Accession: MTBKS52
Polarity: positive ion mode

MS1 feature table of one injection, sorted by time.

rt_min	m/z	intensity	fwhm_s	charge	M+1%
13.28	263.229	3.8e1	6	-	-
13.28	419.271	1.9e1	5	-	-
13.28	241.879	1.8e1	8	-	-
13.28	101.070	2.0e1	9	-	-
13.28	157.076	1.7e1	4	-	-
13.29	340.346	4.5e1	7	-	-
13.30	113.960	2.3e1	9	-	-
13.32	341.349	1.6e1	4	-	-
13.34	917.480	2.5e1	3	-	-
13.34	448.253	2.6e1	7	-	-
13.34	115.960	2.5e1	7	-	-
13.34	113.963	2.0e1	8	-	-
13.34	482.388	1.9e1	6	-	-
13.35	418.230	2.1e1	4	-	-
13.35	509.267	2.0e1	6	-	-
13.36	491.144	1.9e1	4	-	-
13.37	302.972	4.0e1	3	-	-
13.37	165.984	2.1e1	6	-	-
13.37	575.403	1.5e1	4	-	-
13.38	487.354	4.9e1	11	-	-
13.38	536.176	2.1e1	5	-	-
13.39	157.079	2.4e1	4	-	-
13.41	141.957	3.7e1	6	-	-
13.41	443.331	3.1e1	4	-	-
13.41	115.963	2.8e1	6	-	-
13.41	537.172	2.7e1	4	-	-
13.41	507.251	2.1e1	6	-	-
13.41	142.989	1.7e1	7	-	-
13.41	100.009	1.6e1	14	-	-
13.42	965.525	2.9e1	6	-	-
13.42	263.237	2.2e1	4	-	-
13.42	271.090	2.1e1	4	-	-
13.42	154.967	1.9e1	6	-	-
13.43	304.967	1.9e1	9	-	-
13.43	300.975	1.9e1	5	-	-
13.43	313.903	1.8e1	4	-	-
13.44	182.959	4.6e1	11	-	-
13.44	340.349	3.6e1	11	-	-
13.44	141.981	3.2e1	2	-	-
13.44	165.981	2.5e1	7	-	-
